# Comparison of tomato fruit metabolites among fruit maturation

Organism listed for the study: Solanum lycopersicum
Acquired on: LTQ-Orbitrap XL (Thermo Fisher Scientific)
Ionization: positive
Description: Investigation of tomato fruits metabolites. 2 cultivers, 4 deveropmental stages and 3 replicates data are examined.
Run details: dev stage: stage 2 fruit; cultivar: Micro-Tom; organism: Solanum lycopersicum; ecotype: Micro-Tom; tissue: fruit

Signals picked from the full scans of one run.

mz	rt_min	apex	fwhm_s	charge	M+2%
201.008	27.62	1.5e5	146	1	-
558.291	27.62	5.4e4	14	1	-
1118.723	27.65	1.9e5	141	1	-
594.400	27.65	1.2e5	19	1	-
1139.652	27.65	4.6e4	116	-	-
432.347	27.65	3.8e4	17	-	-
607.265	27.68	2.4e5	133	-	-
545.944	27.68	4.6e4	76	-	-
171.102	27.68	4.4e4	141	-	-
124.015	27.72	4.8e4	141	-	-
775.448	27.75	3.4e5	11	1	11
1079.564	27.75	6.1e4	13	1	-
199.180	27.78	4.3e4	136	-	-
542.259	27.81	9.3e4	13	1	-
1050.548	27.81	5.6e4	11	1	-
534.291	27.81	4.4e4	11	2	-
1123.678	27.84	5.7e4	119	-	-
235.185	27.84	4.2e4	66	-	-
147.031	27.87	9.3e4	141	-	-
790.458	27.90	5.0e4	11	-	-
1084.590	27.90	4.8e4	8	1	-
358.066	28.00	7.2e4	30	-	-
273.027	28.03	5.5e4	12	-	-
357.028	28.05	1.4e5	24	-	-
198.784	28.05	5.4e4	7	-	-
599.058	28.07	1.6e5	20	-	-
398.055	28.07	5.4e4	23	-	-
327.336	28.07	5.3e4	8	-	-
343.039	28.07	4.4e4	29	-	-
273.130	28.07	4.2e4	8	3	-
577.839	28.07	4.0e4	7	-	-
273.064	28.09	2.9e5	10	1	-
273.051	28.09	1.2e5	18	1	-
273.109	28.09	8.8e4	18	2	-
273.035	28.09	7.6e4	8	-	-
273.040	28.09	6.2e4	18	1	-
273.060	28.11	3.2e5	10	1	-
341.050	28.11	1.2e5	23	1	-
273.043	28.11	9.1e4	17	1	-
273.119	28.11	8.8e4	17	2	-
273.030	28.11	7.9e4	17	2	-
198.785	28.11	5.4e4	5	-	-
274.126	28.11	5.1e4	15	-	-
274.091	28.13	6.7e4	15	-	-
198.782	28.13	5.7e4	9	-	-
564.118	28.13	5.3e4	13	2	-
409.048	28.13	5.1e4	19	-	-
272.031	28.13	4.4e4	18	-	-
578.029	28.13	3.8e4	9	-	-
255.065	28.13	3.8e4	10	-	-
578.002	28.13	3.8e4	9	-	-
841.171	28.15	7.7e4	11	1	-
543.128	28.15	5.8e4	13	-	-
147.044	28.17	3.1e5	19	1	-
855.160	28.17	1.1e5	15	1	13
583.091	28.17	5.5e4	17	1	-
327.321	28.17	5.0e4	17	-	-
567.113	28.17	4.5e4	14	1	-
273.092	28.20	2.1e5	9	1	-
870.124	28.20	7.6e4	15	1	-
366.026	28.20	4.3e4	18	-	-
602.311	28.26	2.6e5	11	1	5
371.993	28.28	6.2e4	32	1	-
377.097	28.30	4.1e4	29	-	-
597.160	28.33	1.5e5	10	1	-
197.042	28.33	4.2e4	13	-	-
586.249	28.38	4.5e4	12	1	-
235.176	28.43	4.0e4	13	-	-
1086.606	28.52	6.5e4	10	1	20
1069.579	28.52	5.9e4	10	1	-
596.328	28.55	7.1e4	14	1	-
195.088	28.57	2.4e5	84	-	-
127.039	28.57	1.6e5	402	1	-
1124.682	28.57	3.8e4	196	-	-
214.180	28.60	1.0e5	29	-	-
122.096	28.63	6.9e4	2152	-	-
235.176	28.81	4.9e4	14	-	-
982.486	29.19	7.7e4	11	1	-
235.184	29.22	7.7e4	17	-	-
235.177	29.50	5.4e4	11	-	-
627.207	29.54	8.3e4	11	1	-
226.180	29.60	2.7e5	15	1	-
475.290	29.76	4.6e4	15	-	-
602.310	30.05	8.0e4	12	1	-
834.376	30.15	6.8e4	15	-	-
1042.719	30.15	4.7e4	15	-	-
765.550	30.15	4.5e4	10	-	-
956.685	30.18	5.4e4	12	-	-
834.777	30.18	4.5e4	16	-	-
834.577	30.18	4.3e4	18	-	-
1042.468	30.18	4.2e4	12	2	-
318.191	30.18	4.1e4	199	-	-
834.176	30.21	5.4e4	14	-	-
956.435	30.21	4.0e4	16	2	-
739.426	30.27	1.1e5	14	1	-
692.385	30.31	4.3e4	14	1	-
223.064	30.40	4.0e4	216	-	-
151.096	30.60	4.6e4	211	-	-
235.184	30.67	6.1e4	39	-	-
235.175	30.67	4.2e4	27	-	-
294.264	31.03	7.6e4	26	1	-
266.233	31.06	1.5e5	28	1	-
173.154	31.06	1.1e5	26	-	-
381.035	31.23	1.0e5	4262	-	-
661.287	31.23	9.5e4	12	1	-
235.175	31.23	5.7e4	8	-	-
235.186	31.23	5.6e4	16	1	-
645.292	31.26	4.4e4	12	1	-
886.428	31.45	6.8e4	15	1	-
474.158	31.45	5.9e4	9	-	-
195.088	31.59	2.4e5	213	-	-
577.764	31.59	5.0e4	9	-	-
604.326	31.59	3.8e4	11	-	-
377.041	31.62	3.3e5	4261	-	-
874.991	31.62	9.7e4	12	-	-
885.575	31.62	5.3e4	11	-	-
882.581	31.62	4.9e4	13	-	-
882.381	31.62	4.8e4	12	1	-
879.785	31.62	4.7e4	9	-	-
189.736	31.62	4.4e4	22	-	-
189.743	31.62	3.8e4	14	-	-
198.767	31.62	3.8e4	18	-	-
121.527	31.64	3.4e5	14	-	-
818.412	31.64	2.1e5	1912	-	-
121.555	31.64	2.0e5	12	-	-
121.416	31.64	1.5e5	12	-	-
874.591	31.64	8.4e4	10	1	-
1106.466	31.64	7.1e4	17	2	-
641.270	31.64	6.3e4	226	-	-
885.374	31.64	6.0e4	9	-	-
875.393	31.64	5.6e4	9	-	-
327.315	31.64	5.6e4	13	-	-
885.976	31.64	5.1e4	14	-	-
879.384	31.64	4.4e4	12	-	-
1456.646	31.67	1.4e5	12	3	-
874.791	31.67	9.8e4	9	-	-
121.582	31.67	8.7e4	12	-	-
885.775	31.67	8.0e4	7	-	-
834.407	31.67	5.8e4	447	2	-
1106.215	31.67	5.6e4	10	2	-
1103.224	31.67	5.4e4	15	1	-
885.174	31.67	4.9e4	9	1	-
1093.783	31.67	4.2e4	9	-	-
1093.688	31.67	3.9e4	7	-	-
1136.265	31.69	6.7e4	14	-	-
882.180	31.69	5.5e4	12	-	-
1104.728	31.69	5.0e4	9	-	-
879.584	31.69	4.6e4	15	-	-
177.034	31.69	4.4e4	880	-	-
1098.729	31.69	3.8e4	10	2	-
819.415	31.74	8.0e4	722	-	-
1135.513	31.77	6.3e4	14	2	-
1135.764	31.79	8.1e4	11	-	-
722.359	31.79	8.0e4	11	1	-
811.919	31.82	9.8e4	504	-	-
886.195	31.90	4.9e4	12	-	-
1106.992	31.93	2.1e5	12	-	-
972.429	32.16	4.0e4	11	1	-
235.175	32.19	3.8e4	45	-	-
235.184	32.22	4.8e4	33	-	-
811.418	32.31	2.7e5	2530	-	-
534.937	32.40	3.9e4	60	-	-
1192.545	32.47	1.1e5	13	-	-
1192.295	32.47	7.1e4	13	2	-
954.638	32.47	6.2e4	15	-	-
235.177	32.47	5.6e4	22	-	-
954.438	32.50	8.3e4	11	-	-
954.238	32.50	7.9e4	15	1	-
953.836	32.50	5.0e4	7	1	-
1163.784	32.53	2.0e5	13	2	-
931.229	32.53	9.7e4	15	1	-
1193.046	32.53	7.1e4	13	-	-
932.030	32.53	6.3e4	18	-	-
954.037	32.53	4.7e4	13	1	-
198.771	32.53	3.9e4	11	-	-
1164.035	32.56	3.1e5	13	2	-
931.629	32.56	1.7e5	11	-	-
931.429	32.56	1.4e5	11	1	-
931.830	32.56	1.1e5	11	-	-
1163.534	32.56	7.8e4	15	-	-
931.028	32.56	5.8e4	13	-	-
972.429	32.58	1.5e5	13	1	14
818.914	33.04	1.9e5	1596	-	-
273.254	33.04	3.8e4	35	-	-
808.360	33.07	6.4e4	13	1	-
235.184	33.07	4.2e4	30	-	-
235.187	33.29	4.1e4	8	-	-
145.050	33.32	1.2e5	288	-	-
972.429	33.72	4.8e4	14	1	-
724.375	33.82	9.4e4	12	1	-
235.185	33.82	4.8e4	26	-	-
579.389	34.12	5.2e4	16	1	-
235.176	34.21	6.7e4	25	-	-
235.184	34.38	4.4e4	35	-	-
240.196	34.51	4.5e4	16	-	-
195.088	34.71	2.2e5	71	-	-
810.376	35.03	1.1e5	13	1	-
235.176	35.33	5.3e4	77	-	-
301.285	35.36	1.3e5	20	1	-
235.184	35.69	6.0e4	40	-	-
673.384	35.76	5.2e4	18	1	-
197.060	35.92	4.0e4	18	-	-
195.088	36.09	2.2e5	85	-	-
673.384	36.09	4.9e4	14	1	-
762.211	36.22	6.5e4	18	1	89
387.180	36.26	2.4e5	18	1	-
404.207	36.26	2.0e5	18	1	-
432.238	36.26	1.5e5	18	1	-
247.118	36.32	4.6e4	14	-	-
235.176	36.32	3.8e4	28	-	-
235.175	36.42	4.4e4	26	-	-
235.186	37.14	5.6e4	73	-	-
235.176	37.14	5.2e4	18	-	-
235.174	37.14	5.1e4	18	-	-
235.184	37.18	6.7e4	20	-	-
195.088	37.44	2.1e5	43	-	-
214.253	37.47	7.5e4	33	1	-
640.317	37.73	1.5e5	16	1	-
235.176	37.83	8.1e4	12	-	-
235.174	37.90	3.8e4	22	-	-
113.964	38.26	5.1e4	2351	-	-
254.211	38.33	4.1e4	16	-	-
323.306	38.89	8.1e4	18	1	-
316.285	39.09	2.7e5	19	1	-
201.008	39.35	1.5e5	1597	-	-
237.187	39.35	4.5e4	2517	-	-
141.959	39.38	9.4e4	2358	-	-
235.175	39.48	4.2e4	91	-	-
235.184	39.58	6.3e4	32	1	-
235.176	39.94	5.9e4	39	-	-
195.088	40.17	2.3e5	226	-	-
338.130	40.23	3.8e4	15	-	-
247.118	40.26	2.3e5	17	1	-
443.233	40.26	4.7e4	23	1	-
181.086	40.26	4.6e4	19	-	-
235.184	40.39	5.7e4	17	-	-
182.985	40.42	1.2e5	2648	-	-
235.175	40.75	4.9e4	56	-	-
167.013	40.91	6.0e4	2080	-	-
125.986	40.98	6.9e4	2066	-	-
415.211	41.04	3.1e5	19	1	-
432.238	41.04	2.7e5	19	1	-
460.269	41.04	1.9e5	17	1	-
790.242	41.04	8.6e4	19	1	86
213.149	41.17	6.8e4	29	1	-
181.122	41.17	4.0e4	60	-	-
235.176	41.59	7.4e4	10	-	-
518.324	41.63	4.9e4	14	1	-
235.184	41.73	6.8e4	88	-	-
443.233	41.83	9.4e4	22	1	-
195.088	42.35	2.0e5	1113	-	-
518.324	42.41	3.8e4	16	1	-
235.174	42.71	4.3e4	52	-	-
235.184	42.91	5.7e4	63	-	-
235.176	43.04	5.6e4	50	-	-
415.211	43.24	8.4e4	59	-	-
608.268	43.67	1.5e5	1698	-	-
478.293	43.87	9.2e4	14	1	-
302.305	43.93	4.8e4	20	1	-
520.340	44.20	1.4e5	14	1	-
235.184	44.20	5.8e4	30	-	-
235.175	44.30	3.8e4	47	-	-
616.177	44.36	9.8e4	31	1	-
605.249	44.56	6.7e4	1291	1	-
235.184	44.66	7.4e4	77	-	-
478.293	44.69	6.2e4	18	1	-
235.175	44.82	5.5e4	18	-	-
235.177	44.95	5.3e4	14	-	-
520.340	45.02	1.9e5	16	1	-
1118.723	45.25	2.6e5	1785	-	-
304.300	45.28	4.2e4	20	1	-
235.174	45.81	5.2e4	21	-	-
235.175	45.97	5.0e4	10	-	-
235.185	46.03	6.3e4	37	-	-
235.175	46.03	4.1e4	20	-	-
280.263	46.07	7.6e4	25	-	-
1120.729	46.30	6.0e4	1703	-	-
454.293	46.33	8.8e4	16	1	-
609.295	46.50	4.4e4	25	-	-
496.340	46.66	2.1e5	15	1	-
1119.726	46.72	1.7e5	2247	-	-
434.262	46.75	3.8e4	31	-	-
433.258	46.85	1.4e5	33	-	-
235.174	46.91	3.8e4	22	-	-
235.186	46.95	6.7e4	12	1	-
235.176	46.95	6.3e4	14	-	-
450.285	46.95	3.9e4	43	-	-
226.217	47.21	1.4e5	18	1	-
235.176	47.77	7.5e4	17	-	-
296.258	48.13	3.9e4	35	1	-
235.175	48.26	5.1e4	8	-	-
235.175	48.52	4.0e4	16	-	-
235.176	49.39	5.4e4	28	-	-
147.031	49.68	1.1e5	2358	-	-
235.176	49.72	6.3e4	20	-	-
295.227	50.32	5.6e4	22	1	-
1101.696	50.69	2.3e5	2719	1	-
235.176	50.89	6.7e4	30	-	-
102.091	50.92	3.3e5	18	-	-
682.401	51.06	2.0e5	16	1	7
247.118	51.06	1.9e5	18	1	-
372.347	51.12	5.4e4	18	1	-
355.284	51.19	4.3e4	26	-	-
235.184	51.26	6.9e4	50	-	-
235.175	51.39	4.3e4	66	-	-
235.176	51.96	6.6e4	18	-	-
279.159	52.38	5.0e4	49	-	-
102.091	52.45	3.5e5	10	-	-
149.023	52.45	4.9e4	51	-	-
766.531	52.52	4.2e4	30	-	-
235.176	52.55	4.6e4	8	-	-
389.112	52.58	6.0e4	20	1	18
102.091	52.65	3.5e5	14	-	-
722.505	52.72	4.9e4	30	1	-
710.396	52.75	5.7e4	16	1	-
678.479	52.75	5.1e4	32	1	-
102.091	52.82	3.2e5	8	-	-
634.452	52.85	4.4e4	30	1	-
732.547	52.92	8.2e4	30	-	-
102.091	53.02	3.2e5	12	-	-
688.521	53.05	1.7e5	26	1	9
644.494	53.19	2.7e5	30	1	6
102.091	53.28	3.4e5	18	-	-
600.468	53.28	3.2e5	30	1	-
283.175	53.61	4.5e4	37	1	-
451.363	53.61	4.3e4	25	-	-
102.091	53.67	3.4e5	10	-	-
424.363	53.67	3.0e5	31	1	-
239.149	53.70	4.8e4	33	-	-
407.337	53.74	6.6e4	31	1	-
195.123	53.80	6.2e4	40	-	-
363.310	53.87	1.1e5	34	1	-
235.176	53.87	6.8e4	14	-	-
319.284	53.87	4.6e4	34	1	-
102.091	53.90	3.4e5	30	-	-
380.337	53.90	1.3e5	32	1	-
336.311	53.90	6.2e4	32	-	-
151.097	53.90	4.9e4	40	-	-
504.324	54.17	5.6e4	28	1	-
235.176	54.20	6.1e4	37	-	-
487.297	54.24	5.5e4	24	1	-
102.091	54.39	3.3e5	17	-	-
110.020	54.68	4.8e4	389	-	-
1103.703	54.75	6.2e4	2220	-	-
242.248	54.81	6.1e4	25	1	-
425.367	54.81	4.2e4	32	-	-
235.176	54.85	6.8e4	22	-	-
345.319	54.94	9.1e4	27	1	-
407.337	54.94	4.9e4	36	1	-
247.118	54.98	8.9e4	22	1	-
363.310	55.01	1.3e5	28	1	-
380.337	55.01	1.1e5	32	1	-
319.284	55.04	1.2e5	28	1	-
336.311	55.04	9.3e4	28	1	-
275.258	55.17	4.9e4	28	1	-
327.271	55.38	4.7e4	379	-	-
235.176	55.38	4.3e4	27	-	-
254.248	55.41	1.3e5	27	1	-
102.091	55.48	3.2e5	12	-	-
235.186	55.82	4.6e4	20	-	-
102.091	55.89	3.3e5	12	-	-
242.248	55.96	4.1e4	22	1	-
790.589	56.02	9.6e4	38	1	10
235.176	56.06	4.5e4	30	-	-
336.326	56.09	1.0e5	35	1	-
102.091	56.16	3.3e5	18	-	-
746.562	56.16	3.0e5	37	1	-
368.316	56.29	5.9e4	32	-	-
685.510	56.29	4.5e4	30	1	-
679.439	56.45	4.0e4	41	-	-
641.483	56.47	6.1e4	40	-	-
660.516	56.57	5.2e4	39	-	-
597.457	56.68	8.3e4	37	1	-
635.413	56.80	5.4e4	51	-	-
371.228	56.85	5.8e4	38	-	-
247.118	56.85	3.9e4	17	-	-
102.091	56.88	3.2e5	28	-	-
553.431	56.88	1.1e5	36	1	-
591.387	56.88	6.7e4	42	-	-
263.237	56.97	6.2e4	21	1	-
327.201	57.02	8.9e4	38	1	-
102.091	57.05	3.1e5	7	-	-
509.405	57.05	1.2e5	35	1	-
547.360	57.05	5.8e4	60	1	-
235.175	57.14	5.3e4	23	-	-
283.175	57.20	1.4e5	41	1	-
465.378	57.20	1.4e5	39	1	-
503.334	57.20	6.0e4	50	-	-
466.410	57.32	4.3e4	41	1	-
421.352	57.35	2.0e5	39	-	-
239.149	57.35	1.3e5	45	1	-
422.356	57.45	5.4e4	37	-	-
336.326	57.48	3.0e5	27	1	3
459.308	57.48	5.5e4	47	1	-
102.091	57.54	2.8e5	8	-	-
132.004	57.54	8.0e4	2111	-	-
422.384	57.54	6.1e4	44	1	-
195.123	57.61	1.6e5	46	-	-
333.300	57.61	1.6e5	39	-	-
151.096	57.64	1.5e5	43	-	-
